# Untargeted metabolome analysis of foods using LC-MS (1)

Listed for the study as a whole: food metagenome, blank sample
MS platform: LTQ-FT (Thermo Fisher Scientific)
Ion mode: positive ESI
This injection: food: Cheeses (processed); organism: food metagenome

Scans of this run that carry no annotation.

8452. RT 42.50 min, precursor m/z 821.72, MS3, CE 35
x=694.6066 y=39; x=708.8669 y=23; x=716.4831 y=88; x=755.9802 y=36; x=758.9013 y=19; x=765.0271 y=21; x=790.1952 y=27; x=799.0059 y=92; x=799.7867 y=27; x=803.9222 y=20; x=804.6058 y=28; x=807.4694 y=60; x=812.8643 y=100; x=813.6529 y=20

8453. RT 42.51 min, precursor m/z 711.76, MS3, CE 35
x=604.4293 y=6; x=612.8984 y=10; x=619.5332 y=12; x=641.6871 y=100; x=662.3965 y=82; x=663.1794 y=17; x=668.1129 y=10; x=673.4323 y=44; x=674.1478 y=51; x=678.2227 y=7; x=679.4328 y=7; x=696.7865 y=13; x=702.2272 y=62; x=702.8469 y=32

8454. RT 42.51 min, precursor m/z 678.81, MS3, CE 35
x=392.2505 y=88; x=580.5187 y=27; x=586.0261 y=32; x=608.6061 y=46; x=609.2653 y=55; x=622.0575 y=33; x=629.6400 y=70; x=635.6642 y=55; x=640.8626 y=100; x=646.1502 y=43; x=655.3789 y=27; x=663.7946 y=47; x=669.4091 y=82; x=670.0469 y=28

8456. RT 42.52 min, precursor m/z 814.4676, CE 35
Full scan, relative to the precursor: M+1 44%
x=471.3668 y=5; x=536.2900 y=5; x=553.2469 y=14; x=570.4310 y=13; x=602.2545 y=7; x=621.4350 y=10; x=638.3865 y=10; x=648.5550 y=6; x=649.3110 y=28; x=666.2816 y=96; x=683.3570 y=100; x=779.3461 y=12; x=796.4274 y=12; x=797.4554 y=17

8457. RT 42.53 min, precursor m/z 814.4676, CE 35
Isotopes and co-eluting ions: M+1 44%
x=553.3791 y=11; x=570.3323 y=16; x=602.2991 y=8; x=621.3347 y=8; x=649.3412 y=26; x=650.3301 y=8; x=666.3104 y=96; x=667.3753 y=30; x=683.3705 y=100; x=684.3859 y=37; x=779.3624 y=9; x=796.4489 y=11; x=797.4396 y=20; x=798.4198 y=8

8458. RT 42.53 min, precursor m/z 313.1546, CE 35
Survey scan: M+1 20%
x=102.9913 y=3; x=119.9695 y=100; x=166.0110 y=47; x=267.1410 y=21; x=295.0518 y=9; x=296.1803 y=5

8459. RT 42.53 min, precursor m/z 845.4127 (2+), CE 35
x=415.2715 y=20; x=705.6445 y=11; x=725.5016 y=10; x=729.5875 y=5; x=734.6451 y=18; x=743.3897 y=11; x=814.4368 y=7; x=827.6017 y=7; x=942.5059 y=5; x=1144.5070 y=11; x=1206.5338 y=5; x=1257.6447 y=12; x=1275.6090 y=100; x=1276.6569 y=18

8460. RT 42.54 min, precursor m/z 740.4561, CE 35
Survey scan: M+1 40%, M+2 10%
x=294.1910 y=17; x=312.2525 y=16; x=330.2060 y=51; x=365.3193 y=10; x=383.2477 y=12; x=393.2855 y=50; x=411.2632 y=100; x=431.2632 y=43; x=591.4498 y=8; x=609.3741 y=26; x=641.4429 y=28; x=696.5750 y=11; x=704.4727 y=18; x=722.5497 y=91

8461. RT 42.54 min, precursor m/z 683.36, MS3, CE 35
x=327.1895 y=5; x=357.1428 y=4; x=456.3608 y=4; x=471.3289 y=14; x=536.1491 y=5; x=552.1623 y=5; x=570.2514 y=7; x=621.2469 y=8; x=638.4283 y=10; x=648.5648 y=11; x=649.2759 y=37; x=655.4644 y=5; x=665.7818 y=30; x=666.3969 y=100

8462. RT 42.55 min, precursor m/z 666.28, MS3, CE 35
x=411.3169 y=3; x=421.1668 y=2; x=439.0885 y=4; x=508.2942 y=4; x=536.2078 y=17; x=550.5668 y=2; x=551.5834 y=2; x=553.1151 y=26; x=567.2433 y=6; x=621.3378 y=28; x=631.4482 y=13; x=638.4616 y=15; x=648.5535 y=31; x=649.3698 y=100

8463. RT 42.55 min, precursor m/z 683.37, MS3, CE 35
x=327.1788 y=5; x=438.1302 y=4; x=456.1542 y=5; x=471.3840 y=9; x=536.2227 y=4; x=553.2464 y=6; x=569.3571 y=4; x=570.4286 y=4; x=621.2452 y=14; x=638.3586 y=10; x=649.3550 y=33; x=655.3624 y=5; x=665.6208 y=20; x=666.3385 y=100

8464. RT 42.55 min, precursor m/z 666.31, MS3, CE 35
x=436.9988 y=3; x=439.1272 y=4; x=454.1840 y=3; x=517.9655 y=3; x=536.2435 y=9; x=552.3660 y=3; x=553.1666 y=15; x=567.2881 y=7; x=620.7509 y=4; x=621.4568 y=22; x=631.2190 y=13; x=638.3400 y=18; x=648.4741 y=21; x=649.4053 y=100

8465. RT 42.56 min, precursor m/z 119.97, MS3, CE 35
x=93.0366 y=100; x=102.9673 y=74

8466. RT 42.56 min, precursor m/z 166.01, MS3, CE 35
x=120.0329 y=100; x=147.9574 y=1; x=149.0342 y=14

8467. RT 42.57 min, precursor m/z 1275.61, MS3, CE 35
x=907.4135 y=6; x=942.6372 y=12; x=1065.5421 y=14; x=1073.4285 y=12; x=1213.4634 y=15; x=1214.2954 y=7; x=1222.4263 y=7; x=1229.8665 y=7; x=1231.5586 y=15; x=1239.6241 y=43; x=1240.5129 y=16; x=1247.5857 y=11; x=1257.6365 y=100; x=1258.6560 y=17

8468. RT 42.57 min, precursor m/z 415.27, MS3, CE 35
x=183.1763 y=42; x=188.0345 y=5; x=205.1131 y=13; x=211.0566 y=100; x=318.2737 y=11; x=370.0587 y=6; x=397.1396 y=7

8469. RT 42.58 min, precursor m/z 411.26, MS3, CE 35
x=183.0617 y=2; x=197.1189 y=2; x=211.0248 y=4; x=215.0259 y=2; x=292.2693 y=30; x=294.1635 y=3; x=298.0666 y=2; x=310.2208 y=4; x=312.2314 y=13; x=342.3350 y=3; x=365.3995 y=3; x=367.2521 y=14; x=383.2407 y=14; x=393.2951 y=100

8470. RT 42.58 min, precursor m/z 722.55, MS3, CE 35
x=292.1864 y=3; x=294.2452 y=4; x=393.1327 y=3; x=411.2957 y=11; x=413.3744 y=15; x=441.1492 y=3; x=490.3718 y=5; x=508.3882 y=18; x=526.4210 y=25; x=591.4331 y=10; x=609.1370 y=3; x=623.5077 y=28; x=694.8289 y=5; x=704.5660 y=100

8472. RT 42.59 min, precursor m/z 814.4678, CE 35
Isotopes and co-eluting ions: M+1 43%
x=471.3325 y=6; x=536.3295 y=6; x=553.2568 y=17; x=570.3286 y=14; x=602.3049 y=7; x=621.4014 y=8; x=638.4647 y=7; x=648.6627 y=10; x=649.3226 y=26; x=666.2988 y=100; x=683.3977 y=98; x=779.3903 y=11; x=796.4620 y=12; x=797.4204 y=17

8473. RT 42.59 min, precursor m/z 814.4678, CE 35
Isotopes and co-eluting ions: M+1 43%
x=553.3566 y=11; x=570.2759 y=15; x=602.3002 y=9; x=638.2565 y=9; x=649.3156 y=25; x=650.2912 y=8; x=665.5847 y=10; x=666.3405 y=85; x=667.3371 y=26; x=683.3697 y=100; x=684.3847 y=30; x=779.4081 y=11; x=796.5486 y=12; x=797.4747 y=19

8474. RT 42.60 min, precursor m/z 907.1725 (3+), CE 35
x=809.4202 y=36; x=815.4230 y=33; x=975.4724 y=31; x=1024.8528 y=16; x=1096.6230 y=35; x=1097.2397 y=34; x=1129.9355 y=71; x=1158.4652 y=100; x=1213.9265 y=23; x=1222.4766 y=25; x=1252.6360 y=52; x=1869.9246 y=19; x=1895.4940 y=23; x=1981.2902 y=17

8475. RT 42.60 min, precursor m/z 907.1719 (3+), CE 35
x=809.5192 y=39; x=815.4769 y=34; x=975.0677 y=21; x=975.7354 y=28; x=1096.5991 y=34; x=1097.4230 y=50; x=1129.6324 y=31; x=1130.4282 y=53; x=1158.4210 y=100; x=1159.2769 y=25; x=1213.9856 y=19; x=1222.7516 y=17; x=1252.6189 y=55; x=1993.1619 y=23

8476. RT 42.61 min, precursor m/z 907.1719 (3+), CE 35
x=809.3454 y=30; x=815.4109 y=29; x=975.0396 y=20; x=1024.6711 y=17; x=1096.8182 y=62; x=1129.8489 y=58; x=1158.3783 y=100; x=1213.7102 y=19; x=1222.3942 y=27; x=1252.4534 y=47; x=1972.4364 y=15; x=1989.0267 y=30; x=1994.6105 y=19; x=1998.9241 y=14

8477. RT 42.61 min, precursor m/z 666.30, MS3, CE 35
x=411.1940 y=3; x=421.2035 y=3; x=439.2026 y=8; x=454.2084 y=4; x=525.4728 y=5; x=536.0661 y=20; x=552.1158 y=7; x=553.2817 y=23; x=567.3668 y=8; x=621.3889 y=32; x=631.3892 y=15; x=638.3947 y=26; x=648.5341 y=48; x=649.4048 y=100

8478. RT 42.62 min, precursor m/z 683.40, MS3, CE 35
x=327.2026 y=10; x=357.3547 y=4; x=438.0700 y=5; x=456.1155 y=7; x=471.2869 y=8; x=536.0037 y=10; x=570.3411 y=7; x=621.3879 y=11; x=631.1980 y=7; x=638.4798 y=9; x=648.6215 y=16; x=649.3159 y=31; x=665.6317 y=18; x=666.4205 y=100

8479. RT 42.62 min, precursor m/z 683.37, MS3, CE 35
x=327.1992 y=5; x=456.3193 y=5; x=471.3099 y=12; x=536.2082 y=8; x=553.2514 y=8; x=570.3039 y=8; x=621.3784 y=10; x=631.0384 y=6; x=638.3232 y=5; x=648.4008 y=5; x=649.2532 y=29; x=655.2760 y=5; x=665.7324 y=35; x=666.4322 y=100

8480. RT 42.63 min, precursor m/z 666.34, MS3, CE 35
x=508.1826 y=4; x=525.2689 y=3; x=535.4184 y=3; x=536.3109 y=10; x=552.5276 y=4; x=553.3045 y=19; x=567.2274 y=3; x=621.3080 y=24; x=630.8806 y=4; x=631.4807 y=15; x=637.8405 y=5; x=638.4661 y=18; x=648.4750 y=18; x=649.4217 y=100

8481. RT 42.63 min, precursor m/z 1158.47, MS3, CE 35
x=464.1885 y=12; x=528.3137 y=40; x=577.2994 y=16; x=894.4584 y=47; x=916.4956 y=15; x=968.7073 y=13; x=992.3508 y=36; x=999.9539 y=44; x=1024.8433 y=16; x=1025.4821 y=15; x=1041.9362 y=43; x=1050.3164 y=100; x=1050.9524 y=64; x=1127.3431 y=15

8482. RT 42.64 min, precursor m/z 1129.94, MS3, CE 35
x=528.1906 y=27; x=537.2751 y=9; x=866.1238 y=19; x=866.7550 y=22; x=907.5013 y=9; x=914.5953 y=14; x=935.7266 y=31; x=960.2310 y=12; x=975.6537 y=23; x=999.3938 y=24; x=1021.8538 y=100; x=1025.4817 y=9; x=1063.6265 y=11; x=1099.0001 y=20

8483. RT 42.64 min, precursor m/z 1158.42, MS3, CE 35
x=528.4786 y=46; x=577.2108 y=12; x=894.9122 y=100; x=917.0730 y=22; x=936.0728 y=20; x=951.9465 y=16; x=977.1782 y=25; x=992.7152 y=20; x=993.7673 y=14; x=1000.2913 y=24; x=1041.5989 y=27; x=1050.0941 y=86; x=1050.7458 y=53; x=1096.7084 y=17

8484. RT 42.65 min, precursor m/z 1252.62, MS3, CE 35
x=615.2692 y=56; x=981.6715 y=35; x=1073.2578 y=28; x=1096.5963 y=100; x=1103.3447 y=51; x=1147.5830 y=78; x=1164.8706 y=25; x=1179.6547 y=71; x=1195.6885 y=56; x=1202.9460 y=96; x=1222.3965 y=27; x=1230.2843 y=31; x=1235.2883 y=74; x=1238.9492 y=29

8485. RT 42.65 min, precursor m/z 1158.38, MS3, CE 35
x=528.3115 y=69; x=750.8708 y=14; x=809.1494 y=20; x=894.5173 y=56; x=935.7501 y=18; x=945.4364 y=17; x=968.6499 y=26; x=985.9772 y=14; x=992.7987 y=17; x=999.8176 y=44; x=1007.6721 y=20; x=1041.8887 y=23; x=1050.2631 y=100; x=1050.8894 y=21

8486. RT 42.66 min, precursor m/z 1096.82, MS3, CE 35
x=462.3393 y=28; x=559.5911 y=30; x=655.1430 y=26; x=771.4995 y=25; x=796.4340 y=30; x=894.5103 y=100; x=911.7765 y=41; x=941.2935 y=26; x=950.2354 y=43; x=958.7249 y=83; x=964.0967 y=39; x=1031.7405 y=38; x=1040.2476 y=90; x=1045.3682 y=39

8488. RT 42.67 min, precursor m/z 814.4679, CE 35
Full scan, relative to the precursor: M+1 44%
x=471.2375 y=6; x=553.2557 y=12; x=570.3474 y=10; x=602.3301 y=8; x=638.3165 y=7; x=649.3128 y=22; x=650.3628 y=8; x=666.2581 y=86; x=667.4600 y=27; x=683.3826 y=100; x=684.3777 y=27; x=779.4407 y=11; x=796.4312 y=10; x=797.4620 y=19

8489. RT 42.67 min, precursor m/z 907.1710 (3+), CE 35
x=809.4753 y=26; x=815.4654 y=34; x=975.3824 y=29; x=1025.2567 y=10; x=1096.8926 y=57; x=1105.9131 y=11; x=1129.9426 y=64; x=1158.4849 y=100; x=1214.0156 y=19; x=1222.5359 y=21; x=1252.2469 y=23; x=1252.8535 y=27; x=1945.5167 y=20; x=1979.7631 y=71

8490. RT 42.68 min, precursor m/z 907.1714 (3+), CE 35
x=528.3564 y=13; x=809.5791 y=38; x=815.5023 y=44; x=975.3920 y=28; x=1096.9349 y=54; x=1097.7512 y=12; x=1129.9731 y=59; x=1130.7888 y=16; x=1158.4924 y=100; x=1159.3014 y=21; x=1214.0656 y=17; x=1222.4373 y=15; x=1252.5165 y=40; x=1992.1476 y=16

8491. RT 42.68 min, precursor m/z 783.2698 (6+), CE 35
x=550.0206 y=32; x=582.9474 y=60; x=620.7542 y=69; x=647.1187 y=65; x=650.6475 y=25; x=817.0132 y=28; x=817.6193 y=44; x=847.7443 y=26; x=852.0938 y=100; x=902.3295 y=27; x=916.3386 y=41; x=946.6338 y=77; x=965.4033 y=47; x=984.3784 y=70

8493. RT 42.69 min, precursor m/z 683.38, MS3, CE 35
x=438.2964 y=5; x=456.2954 y=5; x=471.2607 y=7; x=536.1797 y=4; x=553.2719 y=7; x=570.4319 y=5; x=621.2038 y=11; x=631.3845 y=6; x=638.4174 y=5; x=648.3352 y=8; x=649.3835 y=33; x=655.2920 y=4; x=665.5822 y=14; x=666.3502 y=100

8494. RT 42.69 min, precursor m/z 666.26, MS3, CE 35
x=411.3093 y=2; x=421.1498 y=4; x=439.2743 y=3; x=454.3837 y=4; x=534.3316 y=3; x=536.2411 y=12; x=552.5347 y=8; x=553.3351 y=21; x=567.3748 y=7; x=621.2955 y=27; x=631.3494 y=13; x=638.3524 y=16; x=648.4573 y=30; x=649.3987 y=100

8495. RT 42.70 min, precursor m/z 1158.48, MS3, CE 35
x=511.4436 y=24; x=528.5840 y=43; x=836.4521 y=17; x=870.4624 y=14; x=881.0012 y=14; x=902.9706 y=16; x=920.9412 y=27; x=945.2955 y=20; x=968.8313 y=16; x=992.7000 y=19; x=999.7803 y=45; x=1033.0405 y=17; x=1041.2637 y=48; x=1050.3147 y=100

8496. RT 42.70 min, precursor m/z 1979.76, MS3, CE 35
x=1868.3545 y=9; x=1870.0122 y=11; x=1912.0188 y=36; x=1915.5544 y=8; x=1927.7515 y=19; x=1936.2791 y=10; x=1945.0903 y=14; x=1948.8376 y=10; x=1954.3406 y=100; x=1958.0916 y=9; x=1966.6238 y=81; x=1969.0701 y=19; x=1972.6577 y=32; x=1976.6838 y=10

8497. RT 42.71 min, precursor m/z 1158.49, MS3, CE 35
x=436.0332 y=22; x=528.4711 y=26; x=594.3778 y=32; x=779.5716 y=22; x=895.0940 y=100; x=918.8574 y=25; x=968.7474 y=29; x=974.9031 y=21; x=992.8287 y=33; x=1000.1113 y=45; x=1050.1099 y=100; x=1050.7910 y=20; x=1120.5054 y=22; x=1136.2612 y=32

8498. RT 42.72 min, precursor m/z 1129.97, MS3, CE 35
x=528.1907 y=38; x=796.5668 y=27; x=817.0355 y=23; x=866.1311 y=42; x=914.2128 y=35; x=916.6509 y=29; x=935.5176 y=100; x=971.1649 y=37; x=971.9053 y=48; x=1013.0938 y=26; x=1021.5452 y=32; x=1022.2428 y=46; x=1079.2964 y=39; x=1106.9421 y=25

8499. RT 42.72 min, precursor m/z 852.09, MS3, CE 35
x=454.5110 y=44; x=672.4584 y=37; x=695.1628 y=78; x=727.4886 y=37; x=751.6984 y=65; x=769.1717 y=56; x=773.5656 y=36; x=778.5303 y=41; x=786.9118 y=75; x=801.4998 y=74; x=810.3068 y=39; x=819.4197 y=42; x=838.5047 y=85; x=843.4362 y=100

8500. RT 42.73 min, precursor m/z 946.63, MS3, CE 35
x=461.4926 y=46; x=510.2085 y=41; x=550.4039 y=34; x=686.6603 y=32; x=695.6937 y=35; x=731.4521 y=77; x=763.7157 y=42; x=817.0290 y=100; x=837.1363 y=42; x=852.5941 y=64; x=902.6326 y=66; x=903.7377 y=55; x=917.4241 y=56; x=932.4606 y=82

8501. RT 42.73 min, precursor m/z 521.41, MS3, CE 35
x=233.0546 y=7; x=245.0522 y=8; x=261.0147 y=14; x=270.1799 y=9; x=309.0574 y=6; x=334.4600 y=8; x=382.7009 y=27; x=391.2961 y=100; x=408.1859 y=18; x=441.8511 y=8; x=455.2955 y=22; x=463.7494 y=9; x=464.4572 y=20; x=512.7526 y=27

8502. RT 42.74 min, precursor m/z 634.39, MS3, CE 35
x=235.2130 y=6; x=252.1419 y=6; x=270.1317 y=12; x=337.3524 y=3; x=365.1991 y=7; x=366.0747 y=5; x=462.0361 y=3; x=463.3508 y=4; x=480.3263 y=22; x=502.3776 y=100; x=508.6125 y=3; x=520.3998 y=18; x=616.7202 y=23; x=617.4691 y=68

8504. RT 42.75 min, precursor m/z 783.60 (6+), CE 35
x=549.9965 y=24; x=583.1492 y=65; x=620.8173 y=46; x=647.2182 y=61; x=817.2107 y=48; x=852.0809 y=80; x=902.2876 y=23; x=916.6067 y=28; x=946.8914 y=55; x=984.3536 y=100; x=1060.4382 y=24; x=1957.3217 y=20; x=1992.7239 y=32; x=1998.4857 y=25

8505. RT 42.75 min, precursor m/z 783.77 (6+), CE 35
x=549.9802 y=34; x=583.0004 y=80; x=620.7889 y=64; x=647.2105 y=86; x=817.2161 y=70; x=847.6335 y=42; x=851.8550 y=100; x=852.6264 y=55; x=916.2609 y=45; x=946.8832 y=93; x=965.2534 y=36; x=984.3062 y=85; x=1967.6854 y=74; x=1978.9130 y=30

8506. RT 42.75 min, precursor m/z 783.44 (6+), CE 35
x=549.9874 y=37; x=583.0732 y=67; x=620.7222 y=55; x=647.2028 y=80; x=817.1862 y=70; x=851.8690 y=86; x=852.8030 y=35; x=902.2927 y=45; x=916.2644 y=46; x=946.5872 y=100; x=965.2952 y=39; x=984.3444 y=94; x=1060.2196 y=33; x=1979.9625 y=44

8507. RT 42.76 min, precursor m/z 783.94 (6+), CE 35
x=550.0134 y=41; x=583.0757 y=96; x=620.8680 y=68; x=646.9553 y=60; x=647.6960 y=40; x=816.9588 y=34; x=852.0671 y=100; x=916.3289 y=52; x=946.2975 y=33; x=946.9709 y=64; x=965.2653 y=38; x=984.5281 y=85; x=1017.3891 y=30; x=1060.3579 y=30

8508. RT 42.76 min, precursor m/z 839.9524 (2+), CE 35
x=244.1366 y=6; x=620.3952 y=6; x=643.8060 y=4; x=652.4874 y=48; x=718.5306 y=4; x=733.9430 y=44; x=766.9691 y=7; x=1059.5947 y=30; x=1060.5908 y=10; x=1223.6370 y=7; x=1303.7107 y=15; x=1322.7355 y=4; x=1435.7914 y=100; x=1436.8519 y=15

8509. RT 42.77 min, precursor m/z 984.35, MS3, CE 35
x=586.9877 y=68; x=687.1882 y=27; x=689.9644 y=41; x=695.4825 y=100; x=707.9114 y=55; x=778.5654 y=41; x=787.1926 y=30; x=788.7498 y=25; x=816.9949 y=50; x=852.7827 y=64; x=859.8362 y=33; x=919.7543 y=30; x=930.8016 y=31; x=934.6722 y=24

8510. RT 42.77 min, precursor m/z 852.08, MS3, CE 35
x=410.3183 y=23; x=602.5578 y=25; x=621.0877 y=21; x=695.1325 y=41; x=727.4755 y=21; x=731.4429 y=22; x=747.8860 y=21; x=752.5512 y=29; x=768.6033 y=24; x=801.0606 y=24; x=802.1688 y=46; x=810.1658 y=36; x=817.2414 y=100; x=838.7890 y=30

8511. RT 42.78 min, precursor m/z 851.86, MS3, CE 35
x=454.4459 y=23; x=581.8277 y=50; x=630.0623 y=30; x=654.0845 y=22; x=677.9504 y=36; x=695.0300 y=100; x=713.8214 y=23; x=717.5759 y=21; x=768.6758 y=42; x=809.1468 y=30; x=818.4870 y=28; x=823.1088 y=32; x=836.5335 y=30; x=838.6713 y=39

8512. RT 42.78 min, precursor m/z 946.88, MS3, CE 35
x=340.3868 y=29; x=621.5697 y=25; x=629.8762 y=50; x=689.5556 y=24; x=695.0642 y=100; x=751.5209 y=47; x=774.4863 y=62; x=794.8376 y=34; x=816.9305 y=36; x=838.8326 y=33; x=852.7481 y=43; x=865.6583 y=32; x=908.8928 y=49; x=916.4235 y=65

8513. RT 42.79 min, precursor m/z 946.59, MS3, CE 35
x=620.6804 y=94; x=630.0192 y=87; x=651.6220 y=78; x=686.2448 y=91; x=695.4824 y=68; x=743.0056 y=67; x=759.2801 y=85; x=768.8451 y=99; x=785.4130 y=83; x=817.1794 y=97; x=860.2598 y=85; x=890.7253 y=63; x=902.5764 y=100; x=908.9359 y=96

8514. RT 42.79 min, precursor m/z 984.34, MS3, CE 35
x=514.4564 y=23; x=551.0533 y=30; x=658.4839 y=23; x=687.4294 y=24; x=707.9060 y=21; x=731.6084 y=21; x=751.3877 y=22; x=768.5314 y=24; x=817.1556 y=100; x=892.4539 y=21; x=900.9198 y=24; x=916.6737 y=32; x=967.2092 y=26; x=972.6802 y=23

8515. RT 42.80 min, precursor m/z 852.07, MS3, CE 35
x=550.2860 y=34; x=631.3761 y=67; x=672.3580 y=30; x=727.2518 y=90; x=752.4434 y=78; x=768.6011 y=100; x=769.8697 y=78; x=787.2931 y=95; x=792.1431 y=34; x=792.9179 y=39; x=801.1875 y=62; x=805.8287 y=78; x=817.0139 y=45; x=843.1806 y=40

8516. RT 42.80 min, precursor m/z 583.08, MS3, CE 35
x=226.1465 y=37; x=244.2085 y=24; x=355.3936 y=30; x=437.3344 y=22; x=526.3286 y=32; x=540.9879 y=44; x=544.6037 y=100; x=545.5831 y=43; x=547.7513 y=27; x=550.2387 y=49; x=562.2909 y=26; x=563.2216 y=26; x=571.3382 y=97; x=573.5521 y=59

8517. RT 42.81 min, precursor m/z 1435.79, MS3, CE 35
x=827.3635 y=13; x=929.6641 y=17; x=1010.6788 y=13; x=1028.5903 y=45; x=1060.6504 y=16; x=1173.7244 y=43; x=1191.4976 y=56; x=1272.7186 y=57; x=1322.7217 y=25; x=1336.7571 y=56; x=1390.3921 y=19; x=1407.7999 y=76; x=1417.7273 y=99; x=1418.7699 y=100

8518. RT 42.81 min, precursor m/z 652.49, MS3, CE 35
x=244.2299 y=26; x=245.2239 y=7; x=365.2891 y=8; x=521.7447 y=13; x=530.3002 y=100; x=531.0942 y=21; x=533.3754 y=9; x=570.4715 y=16; x=579.5074 y=20; x=587.2744 y=9; x=604.6776 y=7; x=609.4345 y=19; x=626.5273 y=8; x=643.4128 y=16

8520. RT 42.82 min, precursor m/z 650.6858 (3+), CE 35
x=219.1405 y=2; x=247.0448 y=6; x=318.1849 y=4; x=545.1870 y=3; x=568.9424 y=24; x=768.7143 y=2; x=817.0853 y=42; x=817.7397 y=36; x=852.7822 y=100; x=853.6400 y=9; x=902.3417 y=1; x=1715.8309 y=1; x=1933.5901 y=2; x=1947.6664 y=2

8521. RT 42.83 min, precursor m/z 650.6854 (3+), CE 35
x=219.0432 y=2; x=246.9889 y=6; x=318.1572 y=3; x=545.2388 y=3; x=568.8542 y=18; x=695.1578 y=1; x=768.6375 y=1; x=817.1669 y=64; x=852.7127 y=100; x=853.6180 y=2; x=902.5301 y=1; x=1901.9174 y=17; x=1952.3844 y=2

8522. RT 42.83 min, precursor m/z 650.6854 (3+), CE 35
x=219.1576 y=3; x=246.9923 y=5; x=318.1017 y=4; x=545.3186 y=4; x=568.6541 y=8; x=569.2598 y=14; x=817.2836 y=64; x=818.2094 y=11; x=852.8032 y=100; x=853.5569 y=17; x=854.2059 y=1; x=902.1658 y=2; x=1901.6329 y=2; x=1935.2670 y=2

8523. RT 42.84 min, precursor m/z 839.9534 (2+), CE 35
x=244.1794 y=5; x=530.4637 y=4; x=620.2975 y=4; x=652.3841 y=47; x=653.0432 y=5; x=733.9975 y=35; x=766.9737 y=5; x=1059.5499 y=27; x=1060.6931 y=14; x=1223.6172 y=7; x=1303.6880 y=21; x=1322.6621 y=3; x=1435.7308 y=100; x=1436.9366 y=12

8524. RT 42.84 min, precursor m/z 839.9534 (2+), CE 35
x=244.1514 y=11; x=620.3381 y=8; x=643.7632 y=6; x=652.6185 y=82; x=734.1867 y=57; x=767.1663 y=11; x=1059.6370 y=31; x=1060.6357 y=23; x=1223.7307 y=8; x=1224.6694 y=5; x=1303.7120 y=18; x=1304.7377 y=9; x=1435.7737 y=100; x=1436.8062 y=68

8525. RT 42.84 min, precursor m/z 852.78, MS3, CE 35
x=629.5819 y=13; x=641.3698 y=10; x=686.4611 y=19; x=695.1462 y=100; x=702.9407 y=10; x=722.6032 y=24; x=768.6727 y=65; x=778.6402 y=15; x=787.1061 y=69; x=788.4104 y=15; x=796.1251 y=12; x=817.0336 y=12; x=834.9633 y=18; x=843.5272 y=12

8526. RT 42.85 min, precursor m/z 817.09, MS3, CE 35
x=570.4894 y=5; x=602.5086 y=3; x=629.4830 y=14; x=638.5706 y=4; x=677.9391 y=5; x=686.0821 y=5; x=686.8015 y=17; x=695.1308 y=100; x=717.5090 y=6; x=743.1971 y=5; x=751.5848 y=28; x=768.7953 y=5; x=808.0562 y=5; x=808.8526 y=4

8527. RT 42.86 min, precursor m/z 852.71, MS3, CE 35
x=602.5261 y=8; x=641.5574 y=9; x=665.4194 y=9; x=686.3475 y=14; x=695.0856 y=100; x=702.9882 y=10; x=722.4402 y=14; x=759.5449 y=8; x=768.7120 y=63; x=778.2487 y=16; x=787.0649 y=58; x=788.3752 y=8; x=817.2171 y=9; x=843.4816 y=10

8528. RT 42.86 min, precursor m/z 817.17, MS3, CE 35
x=326.3201 y=3; x=602.6461 y=4; x=629.6675 y=19; x=686.3495 y=13; x=687.1160 y=7; x=695.1428 y=100; x=717.4528 y=5; x=731.5286 y=6; x=742.8336 y=3; x=751.5723 y=24; x=760.8030 y=3; x=768.6840 y=5; x=799.4990 y=4; x=808.4644 y=7

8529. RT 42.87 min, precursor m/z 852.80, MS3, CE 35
x=629.7176 y=14; x=695.1166 y=100; x=702.9116 y=10; x=722.6656 y=19; x=731.4633 y=10; x=759.9046 y=16; x=760.6629 y=11; x=768.7374 y=48; x=778.4118 y=10; x=787.2148 y=70; x=788.3358 y=12; x=796.3939 y=9; x=817.2632 y=11; x=843.5860 y=11

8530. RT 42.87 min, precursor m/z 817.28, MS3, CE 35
x=565.1401 y=6; x=570.3348 y=4; x=582.2162 y=4; x=602.4520 y=6; x=629.6152 y=19; x=686.6219 y=6; x=687.4508 y=11; x=695.2141 y=100; x=696.1001 y=8; x=717.3444 y=6; x=751.6571 y=27; x=768.5883 y=7; x=807.9113 y=5; x=808.6639 y=6

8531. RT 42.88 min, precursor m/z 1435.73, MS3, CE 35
x=799.4286 y=16; x=929.8187 y=11; x=983.7473 y=11; x=1028.6299 y=58; x=1173.5857 y=22; x=1175.7239 y=24; x=1191.7368 y=65; x=1272.4606 y=39; x=1322.9048 y=10; x=1336.8331 y=34; x=1338.7212 y=12; x=1407.7003 y=77; x=1417.8987 y=97; x=1418.8433 y=100

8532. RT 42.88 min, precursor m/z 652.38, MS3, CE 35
x=244.1723 y=28; x=357.4545 y=9; x=399.4309 y=6; x=521.8795 y=6; x=523.3740 y=3; x=530.3923 y=100; x=531.7925 y=5; x=533.7254 y=5; x=570.2584 y=4; x=579.3222 y=7; x=604.1424 y=4; x=609.3942 y=14; x=625.9454 y=4; x=644.0729 y=5

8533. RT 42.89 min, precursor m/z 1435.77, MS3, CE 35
x=816.4053 y=12; x=1028.7886 y=34; x=1156.8286 y=11; x=1173.8148 y=15; x=1191.6245 y=34; x=1205.7241 y=15; x=1272.6410 y=28; x=1273.3268 y=12; x=1322.6179 y=20; x=1336.7168 y=30; x=1389.6123 y=15; x=1407.7977 y=100; x=1417.6241 y=64; x=1418.8048 y=92

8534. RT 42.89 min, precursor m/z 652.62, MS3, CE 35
x=244.1546 y=53; x=244.9333 y=3; x=482.3570 y=4; x=521.8666 y=19; x=530.3032 y=100; x=530.9781 y=20; x=558.1910 y=5; x=559.1345 y=3; x=570.4667 y=6; x=572.4102 y=5; x=579.3729 y=9; x=595.5102 y=6; x=604.1110 y=4; x=629.4354 y=13

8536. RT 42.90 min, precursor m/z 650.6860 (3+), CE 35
x=219.0569 y=2; x=247.0445 y=5; x=318.1019 y=4; x=545.2507 y=3; x=568.9141 y=23; x=695.1463 y=1; x=768.6977 y=2; x=817.3161 y=70; x=852.7912 y=100; x=853.6794 y=6; x=902.2668 y=2; x=1852.9729 y=1; x=1943.9215 y=2; x=1952.3132 y=2

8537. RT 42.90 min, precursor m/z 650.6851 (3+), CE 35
x=219.1563 y=3; x=247.0786 y=5; x=318.1205 y=4; x=545.2925 y=3; x=568.8454 y=20; x=768.7866 y=2; x=817.1689 y=65; x=852.6815 y=100; x=853.6512 y=2; x=902.0369 y=2; x=1908.6324 y=2; x=1912.4363 y=4

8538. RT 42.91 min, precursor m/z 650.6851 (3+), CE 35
x=219.1486 y=2; x=247.0404 y=6; x=318.1830 y=5; x=545.3906 y=2; x=569.0181 y=25; x=695.2816 y=1; x=817.3273 y=68; x=818.1669 y=8; x=852.8435 y=100; x=853.6685 y=15; x=1924.0095 y=1; x=1935.2460 y=1; x=1936.0627 y=2

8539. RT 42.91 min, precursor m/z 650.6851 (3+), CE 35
x=219.1142 y=3; x=246.9946 y=7; x=248.2153 y=1; x=318.0917 y=4; x=545.4346 y=4; x=569.0876 y=24; x=817.3275 y=62; x=818.1990 y=19; x=852.8970 y=100; x=853.7342 y=25; x=854.9547 y=1; x=902.8003 y=1; x=1852.6410 y=1

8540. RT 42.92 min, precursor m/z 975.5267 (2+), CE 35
x=694.9991 y=14; x=695.7441 y=10; x=751.7764 y=12; x=787.1804 y=11; x=788.3881 y=12; x=808.4075 y=15; x=817.1997 y=100; x=844.2983 y=10; x=852.7809 y=55; x=910.2498 y=26; x=1063.5881 y=10; x=1388.7076 y=17; x=1389.7880 y=18; x=1919.6257 y=10

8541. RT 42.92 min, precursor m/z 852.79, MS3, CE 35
x=686.3879 y=16; x=694.4059 y=10; x=695.1471 y=100; x=722.6074 y=26; x=731.4556 y=9; x=760.2403 y=10; x=768.7198 y=66; x=778.4312 y=13; x=787.2116 y=85; x=788.3633 y=10; x=796.5512 y=9; x=817.2415 y=13; x=834.8941 y=10; x=843.8060 y=18

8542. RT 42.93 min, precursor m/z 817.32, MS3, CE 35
x=570.4136 y=4; x=602.5280 y=4; x=629.7789 y=13; x=686.3281 y=12; x=687.0817 y=16; x=695.1611 y=100; x=696.0698 y=4; x=717.5739 y=4; x=731.3346 y=4; x=742.9003 y=7; x=751.6763 y=23; x=760.5056 y=6; x=799.7657 y=5; x=808.3416 y=8

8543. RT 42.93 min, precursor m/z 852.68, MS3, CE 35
x=641.2589 y=13; x=686.2003 y=17; x=694.9436 y=97; x=695.5737 y=30; x=722.3951 y=17; x=731.4438 y=10; x=759.7908 y=14; x=768.6199 y=78; x=778.5547 y=11; x=787.1451 y=100; x=788.4576 y=17; x=796.1459 y=18; x=817.0013 y=11; x=834.9166 y=17

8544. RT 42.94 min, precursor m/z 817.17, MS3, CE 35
x=326.2307 y=6; x=602.4434 y=4; x=629.6655 y=21; x=678.4265 y=8; x=685.9927 y=8; x=686.6616 y=17; x=687.6826 y=5; x=695.1678 y=100; x=717.3275 y=5; x=742.9861 y=5; x=751.4425 y=18; x=760.4135 y=6; x=768.5484 y=4; x=808.2744 y=10

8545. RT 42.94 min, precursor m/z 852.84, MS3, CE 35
x=629.5666 y=9; x=665.7753 y=11; x=686.2933 y=11; x=695.1658 y=100; x=703.2023 y=11; x=722.5266 y=15; x=731.5057 y=10; x=760.4291 y=11; x=768.7221 y=59; x=778.5494 y=12; x=787.2613 y=68; x=788.3596 y=11; x=796.2602 y=14; x=843.8177 y=14

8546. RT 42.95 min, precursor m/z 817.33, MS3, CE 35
x=326.2126 y=3; x=629.5388 y=12; x=638.5182 y=4; x=686.3129 y=9; x=687.2473 y=11; x=695.2162 y=100; x=717.3824 y=8; x=742.8604 y=4; x=751.4732 y=12; x=752.1249 y=10; x=760.5732 y=6; x=768.8149 y=5; x=799.4136 y=6; x=808.4053 y=9

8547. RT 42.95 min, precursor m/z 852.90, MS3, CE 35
x=686.2405 y=10; x=695.2610 y=100; x=703.3146 y=20; x=722.9279 y=21; x=759.9600 y=14; x=760.6850 y=8; x=768.8842 y=57; x=778.4103 y=10; x=786.9265 y=36; x=787.6951 y=42; x=788.5585 y=9; x=796.1917 y=12; x=835.2805 y=15; x=843.7950 y=16

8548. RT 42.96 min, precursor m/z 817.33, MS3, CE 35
x=570.3874 y=3; x=629.6685 y=13; x=686.5564 y=19; x=687.5524 y=6; x=695.2156 y=100; x=696.0881 y=4; x=717.4517 y=3; x=751.5919 y=13; x=752.4999 y=4; x=760.1036 y=3; x=768.8857 y=5; x=799.6999 y=6; x=808.4739 y=5; x=809.1264 y=4

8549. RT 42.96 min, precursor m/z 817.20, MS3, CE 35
x=474.0476 y=5; x=564.8110 y=4; x=570.2964 y=11; x=580.7289 y=3; x=611.8459 y=6; x=629.5833 y=10; x=686.6412 y=17; x=695.1986 y=100; x=731.5319 y=8; x=742.5128 y=4; x=751.5319 y=17; x=752.1989 y=5; x=760.3003 y=6; x=808.7145 y=6
